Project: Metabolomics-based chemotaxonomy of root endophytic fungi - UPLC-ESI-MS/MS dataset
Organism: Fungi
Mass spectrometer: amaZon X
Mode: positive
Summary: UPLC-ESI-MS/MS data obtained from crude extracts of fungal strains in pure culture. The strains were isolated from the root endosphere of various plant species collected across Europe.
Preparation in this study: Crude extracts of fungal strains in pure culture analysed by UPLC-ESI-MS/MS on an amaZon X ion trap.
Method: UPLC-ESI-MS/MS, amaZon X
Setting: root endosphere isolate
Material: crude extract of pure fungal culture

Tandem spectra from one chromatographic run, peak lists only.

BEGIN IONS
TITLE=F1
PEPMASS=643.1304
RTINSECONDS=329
623.1771 100
624.1165 40
488.1600 24
489.1173 11
625.1169 10
641.2311 6
490.1725 4
599.2805 3
504.1812 2
END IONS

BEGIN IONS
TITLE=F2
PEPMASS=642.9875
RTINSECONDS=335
623.1641 100
624.1537 36
625.1440 13
486.1241 10
488.1030 10
504.1550 6
489.1531 4
487.1257 4
599.2594 2
END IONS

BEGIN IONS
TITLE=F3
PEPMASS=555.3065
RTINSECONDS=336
388.0587 100
536.0059 22
508.1353 19
511.2197 19
370.0522 19
448.1025 13
538.0432 13
537.1424 13
509.8151 13
407.2138 12
END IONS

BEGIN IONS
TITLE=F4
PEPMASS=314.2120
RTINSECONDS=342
177.0079 100
145.0039 15
178.0049 12
END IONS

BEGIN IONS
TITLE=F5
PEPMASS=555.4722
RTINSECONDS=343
511.2067 100
536.0265 88
536.9967 65
538.1094 51
537.1637 38
361.1487 36
543.8342 31
512.2018 28
465.9908 28
523.0724 28
END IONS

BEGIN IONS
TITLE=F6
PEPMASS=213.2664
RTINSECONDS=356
111.0608 100
135.1183 97
139.0939 79
153.0174 54
183.0843 18
166.9885 17
122.9598 17
117.0213 13
195.0526 6
109.0523 6
END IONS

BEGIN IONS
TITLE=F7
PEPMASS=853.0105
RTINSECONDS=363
706.4045 100
707.4139 42
398.2851 20
708.4153 12
399.3690 7
560.3585 5
561.4082 3
380.2905 3
END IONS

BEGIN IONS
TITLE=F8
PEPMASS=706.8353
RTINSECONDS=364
560.3439 100
398.3217 69
561.2839 38
399.3006 23
562.2982 7
380.3129 4
366.2155 3
381.2533 3
400.2903 2
END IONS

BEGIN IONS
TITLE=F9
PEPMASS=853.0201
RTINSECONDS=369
706.4377 100
707.4004 41
398.3500 24
708.3908 9
399.3338 5
560.3227 2
380.2623 2
END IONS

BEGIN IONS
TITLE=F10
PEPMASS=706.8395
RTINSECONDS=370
560.3446 100
398.3038 40
561.3312 36
399.2902 13
562.3591 5
380.3263 5
381.3063 3
367.3023 3
366.2599 2
384.2700 2
END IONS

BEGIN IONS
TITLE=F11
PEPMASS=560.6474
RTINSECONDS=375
398.2996 100
399.3030 26
380.2689 20
400.2944 16
366.2206 9
542.2454 7
509.0277 5
541.2382 5
367.3829 4
543.0808 4
END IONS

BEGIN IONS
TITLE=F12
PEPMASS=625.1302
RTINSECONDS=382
488.1209 100
489.1080 27
460.1289 13
364.1054 10
462.1966 8
461.0876 3
365.1305 2
END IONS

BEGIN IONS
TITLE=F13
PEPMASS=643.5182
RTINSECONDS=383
625.1564 100
462.1583 58
488.0315 28
599.2361 27
626.2231 25
463.2047 13
479.1493 13
624.1750 11
537.2208 11
630.3356 9
END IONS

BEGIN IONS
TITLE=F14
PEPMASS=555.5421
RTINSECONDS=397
511.2125 100
538.2668 46
537.1167 45
536.0736 42
539.0635 42
467.1988 35
493.1609 26
423.2376 23
449.1639 20
379.2044 20
END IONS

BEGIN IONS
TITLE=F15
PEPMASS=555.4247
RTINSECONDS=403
511.2573 100
537.0420 67
467.1787 54
512.2170 52
507.7098 44
539.0929 44
537.2132 41
514.1166 38
449.1548 34
437.2275 34
END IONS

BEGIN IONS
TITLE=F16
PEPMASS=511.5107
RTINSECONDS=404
493.1308 100
467.2048 93
331.1399 73
344.0820 56
492.0296 54
494.1692 54
192.9810 40
288.0217 40
492.2018 39
468.0858 38
END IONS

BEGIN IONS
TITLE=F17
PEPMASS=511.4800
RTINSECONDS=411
467.1837 100
492.1944 83
493.1150 83
449.0628 71
468.1932 68
491.0995 53
494.2065 50
343.9994 48
405.2142 47
481.0533 40
END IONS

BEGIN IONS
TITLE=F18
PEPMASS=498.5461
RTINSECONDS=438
481.1533 100
409.1775 79
374.0760 58
362.0728 47
480.1648 38
482.1766 33
435.1338 33
318.2209 32
418.1578 30
377.1969 29
END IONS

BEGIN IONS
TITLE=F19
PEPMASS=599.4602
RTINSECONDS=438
567.7178 100
568.1985 64
465.7115 47
444.6922 35
497.6994 34
445.1986 26
498.1601 23
466.2285 21
361.2034 20
474.2734 17
END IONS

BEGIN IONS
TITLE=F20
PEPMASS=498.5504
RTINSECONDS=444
481.1685 100
409.1749 89
374.1002 74
362.0709 67
480.2231 59
435.1962 58
318.1879 53
444.2211 34
341.1514 31
377.1614 30
END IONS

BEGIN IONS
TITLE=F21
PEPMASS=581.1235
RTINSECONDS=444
361.1652 100
474.2452 85
573.2994 77
475.1993 51
376.0254 49
466.7404 33
574.2896 32
467.2349 14
499.2013 12
378.0629 10
END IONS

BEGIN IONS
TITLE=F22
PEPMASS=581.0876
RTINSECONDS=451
573.2878 100
474.2648 91
361.1737 77
475.1869 60
376.1244 58
574.3073 35
466.7913 22
377.1476 18
476.1709 16
362.1778 15
END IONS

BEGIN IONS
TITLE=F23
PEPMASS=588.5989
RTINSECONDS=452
573.3160 100
474.2905 99
361.2007 74
376.0982 38
489.1703 32
574.3077 25
473.7823 23
475.2543 20
544.2801 15
362.1812 12
END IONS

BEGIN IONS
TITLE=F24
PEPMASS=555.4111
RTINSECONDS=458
536.1512 100
514.0935 73
434.1548 70
537.2205 60
511.2399 54
495.1294 54
435.1763 43
538.2723 39
467.1597 38
414.2017 34
END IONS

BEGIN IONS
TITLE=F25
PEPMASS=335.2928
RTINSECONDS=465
317.0950 100
299.1102 68
281.1444 38
203.0332 26
318.1416 16
300.1257 14
137.0837 14
177.1203 13
271.0775 12
282.0757 10
END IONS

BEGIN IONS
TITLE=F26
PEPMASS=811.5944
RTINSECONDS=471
417.1664 100
418.1670 22
415.1744 12
399.1814 6
747.3053 5
748.2772 3
433.1958 3
416.1863 3
792.3191 2
END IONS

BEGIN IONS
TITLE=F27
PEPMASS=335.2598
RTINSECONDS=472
189.0626 100
143.0434 53
193.1107 34
315.1637 25
175.1121 23
317.1384 20
145.1114 14
157.0567 13
171.0890 12
299.0592 12
END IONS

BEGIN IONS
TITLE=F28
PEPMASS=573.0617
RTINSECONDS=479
474.2566 100
459.1382 76
361.1986 61
460.1162 36
360.0625 31
475.2811 25
458.7835 22
387.2472 21
369.2331 11
362.1502 11
END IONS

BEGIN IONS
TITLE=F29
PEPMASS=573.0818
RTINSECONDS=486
459.0787 100
474.2228 98
361.1519 67
458.7952 39
460.0861 35
387.2516 29
475.2367 23
459.7032 14
555.1479 13
554.0958 12
END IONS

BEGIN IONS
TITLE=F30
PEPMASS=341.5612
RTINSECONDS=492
323.1435 100
295.1755 39
305.1862 34
324.1381 34
277.1788 25
311.1284 22
313.1258 20
217.0376 16
285.1453 15
173.0664 14
END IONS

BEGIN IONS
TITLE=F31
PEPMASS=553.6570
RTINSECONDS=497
535.1700 100
476.1926 96
477.1163 26
191.1726 25
536.1403 25
517.1142 21
344.9182 12
537.2419 12
475.2079 11
360.1532 11
END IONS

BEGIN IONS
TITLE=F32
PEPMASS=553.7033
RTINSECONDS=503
535.1730 100
476.1969 91
477.2084 30
536.2214 28
191.2108 27
517.1256 19
537.1996 17
493.2614 17
360.1225 12
478.1603 10
END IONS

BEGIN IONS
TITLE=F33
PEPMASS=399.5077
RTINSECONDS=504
201.0541 100
300.0179 43
340.1722 33
382.1920 32
341.1989 29
381.1884 29
311.0757 21
383.2983 21
328.9591 14
362.0775 14
END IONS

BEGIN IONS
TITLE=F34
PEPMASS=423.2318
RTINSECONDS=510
380.2539 100
259.1182 87
241.0599 66
403.1816 64
405.2035 59
362.1750 56
404.2102 26
231.0331 19
260.0259 17
347.1469 15
END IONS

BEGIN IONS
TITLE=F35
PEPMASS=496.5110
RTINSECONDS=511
478.1987 100
480.1610 77
479.1604 65
468.1619 60
341.2467 30
414.0929 29
432.1011 26
452.1868 21
377.0547 20
359.1556 18
END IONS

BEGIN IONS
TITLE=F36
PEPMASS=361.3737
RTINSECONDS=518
343.1600 100
325.1663 81
297.1761 32
229.1487 26
344.1931 26
326.1960 21
313.1482 20
307.1878 20
295.1714 17
279.1927 17
END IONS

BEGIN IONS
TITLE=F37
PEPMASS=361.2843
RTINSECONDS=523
343.1596 100
325.1650 72
341.1655 61
229.1692 32
313.2056 29
323.1889 19
295.1619 18
300.1699 18
307.1677 17
297.1801 17
END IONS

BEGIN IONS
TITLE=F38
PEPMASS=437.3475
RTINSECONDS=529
257.1203 100
275.1075 40
258.0808 17
239.0923 15
137.0504 12
201.0343 9
276.1016 8
229.1487 8
175.0661 7
187.0508 5
END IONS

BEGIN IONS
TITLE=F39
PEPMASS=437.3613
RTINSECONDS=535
257.0957 100
275.1280 46
258.0950 22
137.0567 13
419.1040 12
239.1282 11
303.0795 9
201.0651 8
418.0690 7
229.1240 6
END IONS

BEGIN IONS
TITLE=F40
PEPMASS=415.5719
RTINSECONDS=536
119.1026 100
398.1899 24
295.0271 23
397.1346 15
399.1412 14
133.0262 14
396.0883 11
312.0999 9
247.0128 9
372.0822 7
END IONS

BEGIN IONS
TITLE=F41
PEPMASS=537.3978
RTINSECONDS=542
507.2065 100
489.1850 64
519.2054 63
261.0858 37
404.1951 29
315.0031 25
508.2094 25
490.1914 24
520.1887 19
501.2054 17
END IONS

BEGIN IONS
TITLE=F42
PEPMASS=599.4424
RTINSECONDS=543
539.2463 100
555.2391 27
540.2023 21
537.1924 10
579.1957 10
580.1073 10
556.2253 8
493.1828 8
435.2139 7
538.1490 7
END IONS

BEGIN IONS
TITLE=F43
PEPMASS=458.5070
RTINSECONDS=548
440.1442 100
441.1419 28
430.1542 14
412.1546 11
442.1362 9
422.1612 5
431.1457 4
384.1568 3
383.0947 2
414.0807 2
END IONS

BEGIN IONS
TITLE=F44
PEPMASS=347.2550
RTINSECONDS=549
189.0448 100
329.2017 60
283.1469 50
327.1555 46
245.1107 45
143.1269 44
301.1542 41
199.0656 26
145.1131 25
193.0668 24
END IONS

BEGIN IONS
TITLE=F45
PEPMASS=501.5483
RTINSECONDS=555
309.0495 100
311.0437 88
483.1848 32
310.0558 15
312.0214 11
484.1413 8
263.0786 5
485.1357 4
208.0393 4
191.2251 4
END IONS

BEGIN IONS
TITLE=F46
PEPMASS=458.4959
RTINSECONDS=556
440.1524 100
441.1284 36
412.1668 15
442.1685 13
439.3393 11
430.1737 9
413.2049 6
354.3037 6
383.1225 6
267.9186 5
END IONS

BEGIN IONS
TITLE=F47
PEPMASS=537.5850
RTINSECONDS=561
507.2256 100
489.2184 40
508.1967 27
519.2305 20
404.2008 14
490.2078 13
315.0318 10
471.1666 7
501.2094 6
491.2138 6
END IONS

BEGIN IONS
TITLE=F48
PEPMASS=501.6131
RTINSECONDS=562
309.0108 100
311.0124 94
483.1622 39
485.1738 24
309.9724 21
312.0574 11
484.1487 8
337.1101 7
191.2209 7
341.2045 5
END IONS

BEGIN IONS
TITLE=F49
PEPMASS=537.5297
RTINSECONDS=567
507.2097 100
489.1754 40
519.2002 31
508.1957 25
404.1833 16
501.2093 16
490.1593 15
471.1620 10
483.2497 9
520.1794 7
END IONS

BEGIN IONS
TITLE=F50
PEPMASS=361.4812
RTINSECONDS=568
343.1607 100
325.1533 54
297.1561 29
344.1897 22
215.1803 16
279.1606 14
237.0800 13
326.1700 13
307.1561 11
313.1683 10
END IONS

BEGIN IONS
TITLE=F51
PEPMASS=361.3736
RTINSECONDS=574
343.1761 100
325.1759 57
297.1873 39
215.1084 22
237.1107 18
307.1323 16
344.1845 15
279.1185 13
173.0400 9
229.0427 9
END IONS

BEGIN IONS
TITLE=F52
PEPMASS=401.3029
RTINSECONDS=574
383.0927 100
384.2931 48
295.1690 37
391.1764 32
382.2814 27
133.0446 27
146.1113 27
313.0899 23
351.0504 22
150.8080 18
END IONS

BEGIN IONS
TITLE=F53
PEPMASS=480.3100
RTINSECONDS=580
450.1791 100
337.2528 83
451.1719 30
338.2625 28
444.2081 20
462.1910 20
432.2212 9
452.1581 7
460.1661 6
426.2651 5
END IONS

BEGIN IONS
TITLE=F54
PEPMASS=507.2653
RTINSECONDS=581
327.1753 100
291.1920 33
328.1598 22
309.2004 21
310.2152 9
489.1890 8
292.2100 7
471.2265 3
END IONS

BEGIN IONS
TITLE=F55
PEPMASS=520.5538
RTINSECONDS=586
184.0232 100
502.2637 88
503.3159 23
185.0144 5
504.3883 5
296.9937 2
298.0005 2
END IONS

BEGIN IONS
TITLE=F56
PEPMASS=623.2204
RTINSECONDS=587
551.1750 100
423.1415 94
569.1731 82
369.0883 66
495.1974 56
477.2015 45
424.1490 19
441.1605 18
552.1810 16
478.2139 15
END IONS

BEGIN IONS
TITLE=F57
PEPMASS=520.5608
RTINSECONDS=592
502.3154 100
184.0524 38
503.2675 29
504.3250 3
365.1242 2
431.2431 2
185.1082 2
END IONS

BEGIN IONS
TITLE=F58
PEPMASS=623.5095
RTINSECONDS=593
423.1695 100
606.2018 87
605.1315 77
607.1781 76
589.1437 75
604.1830 70
551.1616 63
369.1493 42
477.1473 42
495.2438 41
END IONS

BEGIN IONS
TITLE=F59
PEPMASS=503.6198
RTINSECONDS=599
195.9863 100
298.9954 93
485.1715 38
191.2299 13
486.2286 12
196.9932 12
163.0685 11
487.1380 9
198.0032 8
299.9441 6
END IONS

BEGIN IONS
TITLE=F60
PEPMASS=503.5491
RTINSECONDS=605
196.0110 100
299.0495 95
485.2088 48
484.1861 31
486.2008 24
325.1873 22
349.1239 19
343.1804 18
191.1595 16
439.1084 12
END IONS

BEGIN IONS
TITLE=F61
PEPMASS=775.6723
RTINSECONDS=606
399.1726 100
400.1984 19
756.3639 7
738.3107 3
689.3625 3
757.2167 3
755.3358 2
757.3905 2
END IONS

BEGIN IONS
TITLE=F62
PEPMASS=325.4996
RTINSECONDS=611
307.1663 100
279.1761 92
297.1898 84
187.0630 77
267.1857 57
295.1440 42
213.0957 31
223.1397 30
157.0512 28
201.0881 27
END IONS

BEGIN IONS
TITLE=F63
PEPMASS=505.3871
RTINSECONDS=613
191.1462 100
325.1761 26
343.1734 14
192.1800 11
487.1588 11
403.1380 6
307.1417 6
326.1387 6
215.1328 4
361.1037 4
END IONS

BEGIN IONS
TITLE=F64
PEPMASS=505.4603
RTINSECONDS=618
191.1462 100
325.1968 51
343.2122 30
307.1870 23
487.2123 16
192.1219 11
326.1401 10
489.1760 10
344.2065 8
361.1440 8
END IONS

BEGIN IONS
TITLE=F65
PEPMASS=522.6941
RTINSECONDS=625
184.0298 100
504.3405 81
325.1827 42
505.2466 37
307.1318 17
326.1475 11
343.1363 11
185.0236 7
487.1811 6
308.1198 4
END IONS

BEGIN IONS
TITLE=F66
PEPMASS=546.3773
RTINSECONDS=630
325.1770 100
307.1777 90
355.1053 23
353.0708 20
308.2326 19
354.0945 17
528.2143 16
326.1942 15
324.0729 11
366.2163 11
END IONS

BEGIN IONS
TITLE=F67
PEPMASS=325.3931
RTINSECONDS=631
279.1787 100
307.1466 83
297.1589 58
280.1929 26
308.2234 21
223.0946 19
187.1059 19
201.0146 17
237.1696 14
229.0604 13
END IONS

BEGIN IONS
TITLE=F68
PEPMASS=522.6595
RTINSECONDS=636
504.3087 100
505.3199 32
184.0374 27
506.3431 4
325.1504 3
END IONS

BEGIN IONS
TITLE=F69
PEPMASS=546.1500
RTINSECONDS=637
325.1866 100
307.1772 96
308.1966 30
485.1841 25
529.2570 22
528.2172 20
483.1355 19
326.2129 18
279.1614 18
342.2565 16
END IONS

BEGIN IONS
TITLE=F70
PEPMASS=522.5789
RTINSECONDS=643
504.3078 100
505.2222 72
184.0304 33
325.1387 29
506.1913 19
343.1468 18
326.1974 11
307.2838 10
503.2167 9
487.1730 8
END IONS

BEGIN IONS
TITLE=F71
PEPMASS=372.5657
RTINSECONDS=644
300.2480 100
116.1343 62
282.2597 42
354.3160 41
301.3159 37
355.3523 35
283.2004 23
268.2231 20
310.3354 18
117.0938 11
END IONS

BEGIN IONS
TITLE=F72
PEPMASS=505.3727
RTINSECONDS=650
325.1578 100
307.1693 75
489.2190 59
343.1827 40
326.1691 28
487.2418 23
191.1515 21
469.2271 19
279.1760 14
308.1802 12
END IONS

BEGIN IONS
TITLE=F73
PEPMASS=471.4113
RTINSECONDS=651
278.9993 100
441.1839 69
375.0811 50
307.0620 49
347.0393 35
335.0478 34
389.1259 31
361.0680 26
233.0410 24
321.0333 22
END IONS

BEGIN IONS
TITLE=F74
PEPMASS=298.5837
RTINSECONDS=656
279.1906 100
183.1086 72
278.9792 7
END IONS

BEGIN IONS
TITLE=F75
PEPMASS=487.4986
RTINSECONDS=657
297.0089 100
191.1397 40
298.0074 16
298.9970 14
469.1500 13
384.1597 13
192.1011 8
385.0847 4
195.9063 4
368.1974 4
END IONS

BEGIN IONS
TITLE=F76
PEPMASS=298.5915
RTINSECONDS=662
278.9322 100
279.1936 71
267.2313 57
237.1230 49
281.1217 47
253.1157 42
215.2406 31
227.0531 31
269.1468 31
162.0218 25
END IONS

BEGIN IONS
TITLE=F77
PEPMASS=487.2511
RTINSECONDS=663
296.9872 100
191.1766 52
335.0472 37
336.0395 37
295.0134 24
407.3463 23
325.1413 20
384.2537 19
359.1529 18
469.1317 17
END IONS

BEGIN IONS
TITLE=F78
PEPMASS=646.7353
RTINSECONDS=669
628.3148 100
289.2361 79
414.2863 49
629.3442 48
645.2173 43
233.0243 42
485.2625 41
363.2462 39
600.3977 31
345.3141 29
END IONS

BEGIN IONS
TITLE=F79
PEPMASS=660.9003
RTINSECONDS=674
642.3420 100
289.2386 66
247.1012 55
499.3324 54
345.2529 46
414.2711 42
643.3658 36
363.2841 25
396.2298 22
506.1798 21
END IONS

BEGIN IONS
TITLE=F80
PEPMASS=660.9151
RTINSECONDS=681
642.3409 100
247.1116 70
289.2464 67
499.2795 47
414.2805 44
345.2728 28
506.3310 28
363.2126 28
643.3367 25
500.2967 24
END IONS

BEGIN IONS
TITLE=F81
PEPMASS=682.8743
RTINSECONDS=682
665.2783 100
539.3021 57
666.3074 33
599.2664 29
540.3372 24
541.3301 18
521.3320 10
410.2116 7
420.0783 6
595.3364 6
END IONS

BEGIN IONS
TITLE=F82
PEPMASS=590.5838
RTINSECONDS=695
398.0405 100
572.1812 61
380.0420 49
573.1794 27
554.1442 24
399.0392 21
362.0215 15
364.0392 11
382.0728 10
555.1336 9
END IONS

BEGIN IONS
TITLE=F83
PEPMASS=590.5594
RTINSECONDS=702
398.0208 100
572.1731 66
380.0219 60
554.1371 28
399.0585 26
573.1932 23
361.9779 17
381.0341 12
381.9812 11
408.0523 11
END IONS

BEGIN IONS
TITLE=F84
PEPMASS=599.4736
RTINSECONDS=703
415.1751 100
555.2346 86
437.3202 65
581.2693 47
414.2107 38
511.2935 34
582.3352 31
580.0270 28
377.2301 26
467.1459 25
END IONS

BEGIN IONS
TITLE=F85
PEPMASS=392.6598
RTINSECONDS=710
174.0758 100
172.0754 92
145.0421 58
252.1548 46
302.0595 43
161.0483 37
266.0965 34
201.0675 33
267.1785 33
249.1200 31
END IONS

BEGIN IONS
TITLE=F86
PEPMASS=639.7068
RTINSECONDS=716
527.1801 100
528.2189 30
529.2185 14
621.2810 5
END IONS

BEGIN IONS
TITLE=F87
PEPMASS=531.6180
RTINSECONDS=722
487.2596 100
512.0494 60
529.5538 53
356.0845 37
395.1473 31
431.1783 31
494.4615 28
493.2094 27
488.1157 26
515.8035 25
END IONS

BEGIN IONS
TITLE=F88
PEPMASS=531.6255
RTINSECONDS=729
513.2363 100
512.2238 94
515.1948 82
514.0544 69
487.3845 68
490.9205 65
511.0854 61
488.2353 61
469.1068 55
513.0588 55
END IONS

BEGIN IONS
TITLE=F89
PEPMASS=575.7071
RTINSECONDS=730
387.0774 100
559.2067 45
557.1526 41
556.2052 37
477.1592 26
558.2138 20
425.1870 19
191.1121 19
384.9786 15
529.2688 13
END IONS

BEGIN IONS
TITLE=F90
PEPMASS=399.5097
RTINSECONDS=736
381.3156 100
379.3207 64
311.2818 42
368.2268 30
270.2710 30
183.0598 22
369.0905 21
121.0790 18
129.1659 18
296.0871 17
END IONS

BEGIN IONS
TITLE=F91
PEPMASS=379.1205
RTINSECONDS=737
253.1271 100
309.2039 77
295.2020 66
239.1198 32
145.0673 31
159.1136 28
267.1660 27
157.0251 25
283.2307 24
171.0904 24
END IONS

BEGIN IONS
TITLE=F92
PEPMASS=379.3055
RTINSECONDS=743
253.1433 100
293.2004 72
309.2408 71
295.1934 70
159.1241 67
171.0867 62
251.1620 58
157.0561 48
283.1977 38
195.0685 36
END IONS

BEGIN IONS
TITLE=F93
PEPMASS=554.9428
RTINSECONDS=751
538.3757 100
419.1472 72
420.1242 17
511.2714 11
536.2797 9
512.1882 6
553.0909 6
493.2148 5
537.2169 5
482.2640 4
END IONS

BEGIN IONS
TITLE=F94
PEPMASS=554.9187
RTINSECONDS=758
419.1186 100
535.3630 93
537.2877 69
538.2922 59
511.1139 49
509.2823 47
536.3462 47
371.1170 44
347.1924 41
512.3352 39
END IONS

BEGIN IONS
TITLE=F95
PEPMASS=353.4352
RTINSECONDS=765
334.1140 100
335.1293 51
333.0486 20
325.3342 11
305.0844 11
278.0238 9
289.9913 9
276.7723 9
330.0532 9
211.9364 8
END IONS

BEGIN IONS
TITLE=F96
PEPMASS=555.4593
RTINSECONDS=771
537.3359 100
538.2833 42
511.2311 21
539.4020 16
327.1858 12
449.2127 9
535.5220 6
493.4253 5
343.3754 5
283.2308 5
END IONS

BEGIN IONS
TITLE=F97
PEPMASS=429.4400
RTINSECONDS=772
411.2910 100
383.2917 46
393.2634 29
412.2917 23
287.1635 20
394.2628 12
365.2596 11
285.2161 10
269.1140 8
384.2813 8
END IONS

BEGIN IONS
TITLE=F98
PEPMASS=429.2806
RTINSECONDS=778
411.2678 100
427.3081 61
409.2642 60
383.3035 41
393.2865 40
412.3169 22
410.2835 22
287.0723 17
311.3133 14
365.3890 12
END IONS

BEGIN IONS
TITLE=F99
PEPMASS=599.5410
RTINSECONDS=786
581.3655 100
371.1819 50
582.2960 41
555.2917 22
556.2932 15
580.8171 12
372.1040 10
537.2319 10
264.9871 10
485.2536 9
END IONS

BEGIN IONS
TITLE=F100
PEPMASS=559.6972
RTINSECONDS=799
262.1337 100
543.2878 68
440.2862 53
515.4471 48
501.4346 40
541.2103 39
512.1466 36
457.2724 35
311.1781 34
319.2718 31
END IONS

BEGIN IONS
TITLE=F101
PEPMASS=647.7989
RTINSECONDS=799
527.3953 100
611.4235 90
646.2417 41
612.4805 39
645.2517 35
528.3083 31
606.3514 22
643.2588 20
517.5175 19
630.2651 19
END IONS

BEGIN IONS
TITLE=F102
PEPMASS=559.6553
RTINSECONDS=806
439.2153 100
541.3959 69
479.3336 46
417.1934 38
540.0403 37
540.4288 35
523.3723 33
221.0275 33
445.2287 31
518.3198 30
END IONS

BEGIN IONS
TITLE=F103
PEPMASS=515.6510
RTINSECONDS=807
511.2470 100
395.2751 76
497.2536 70
513.2455 52
494.0054 43
455.4852 38
496.2230 35
512.2460 34
471.2479 32
435.3141 31
END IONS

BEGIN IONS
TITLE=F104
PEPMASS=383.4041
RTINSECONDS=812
341.1151 100
363.3036 19
342.1466 17
360.0891 13
336.2163 12
359.7805 11
360.7198 9
361.1572 8
365.2266 7
269.1257 6
END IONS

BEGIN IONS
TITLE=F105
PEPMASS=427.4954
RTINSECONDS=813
409.3109 100
410.3177 41
309.2372 37
408.2398 22
313.1623 21
407.2622 19
315.0743 16
381.2931 13
341.2858 12
239.1806 12
END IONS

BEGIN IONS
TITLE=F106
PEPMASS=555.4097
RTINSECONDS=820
537.3341 100
511.2193 89
493.2252 57
536.3692 41
539.3162 36
441.2245 31
485.2650 31
379.1343 31
375.2686 30
499.3009 28
END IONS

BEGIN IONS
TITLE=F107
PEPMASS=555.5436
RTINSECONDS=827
378.2551 100
511.1992 31
512.2085 15
341.1813 15
492.2108 13
245.0843 12
423.2112 11
537.1564 11
376.2220 11
536.2697 10
END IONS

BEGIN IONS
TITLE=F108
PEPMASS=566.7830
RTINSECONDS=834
551.3918 100
511.4073 28
387.2153 12
327.2198 11
548.4662 10
547.3718 10
537.3953 10
341.2572 9
387.7393 7
549.3240 7
END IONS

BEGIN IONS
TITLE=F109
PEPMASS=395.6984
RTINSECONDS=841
377.2702 100
311.1954 99
293.1507 33
269.1534 32
378.2976 29
251.1344 28
307.1646 27
312.1486 22
241.1146 13
271.1697 11
END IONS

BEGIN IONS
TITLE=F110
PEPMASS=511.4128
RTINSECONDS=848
467.1558 100
449.1757 34
255.0654 29
495.3133 29
327.0961 27
492.7116 27
243.1444 26
393.1782 26
468.2791 26
436.2520 24
END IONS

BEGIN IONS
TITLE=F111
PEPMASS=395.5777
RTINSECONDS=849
377.2967 100
311.1616 85
293.2051 38
251.1676 36
269.1852 29
325.1951 26
241.1698 22
307.1976 16
378.2370 15
376.3330 12
END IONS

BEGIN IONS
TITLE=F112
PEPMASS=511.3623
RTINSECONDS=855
467.2007 100
449.2706 50
283.1624 44
397.2101 40
468.2685 39
337.0466 28
469.1795 27
493.3718 26
327.0312 25
380.1662 24
END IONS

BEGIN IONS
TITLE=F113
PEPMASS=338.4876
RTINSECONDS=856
134.0833 100
267.1728 74
266.1479 35
135.0593 13
106.0535 10
268.2088 8
282.1106 8
224.8656 7
321.2538 5
148.1172 4
END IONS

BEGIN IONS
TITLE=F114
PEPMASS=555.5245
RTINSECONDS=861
511.1897 100
408.3033 47
537.3375 44
536.1383 40
546.3680 35
255.1469 34
478.4497 29
258.9285 29
423.1518 28
493.2443 27
END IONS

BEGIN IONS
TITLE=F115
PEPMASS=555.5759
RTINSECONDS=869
511.2422 100
467.1998 32
311.2366 17
537.3030 16
493.2986 15
449.2342 15
440.5218 14
405.0991 13
512.2537 12
497.8657 12
END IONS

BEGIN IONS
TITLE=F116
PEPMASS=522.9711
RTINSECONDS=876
298.3477 100
270.3006 85
299.3464 25
271.2691 8
296.3110 4
256.1206 2
END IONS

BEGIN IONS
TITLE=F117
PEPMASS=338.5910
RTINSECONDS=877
321.3061 100
303.3129 88
163.1539 21
322.2954 16
226.1997 12
149.1229 10
205.0886 9
109.0777 9
135.1374 8
191.1473 8
END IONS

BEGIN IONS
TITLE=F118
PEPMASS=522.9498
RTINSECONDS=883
298.3344 100
270.3294 88
465.3328 31
297.1903 27
271.2930 13
521.3418 10
299.0991 10
505.3636 9
238.9927 8
504.3442 7
END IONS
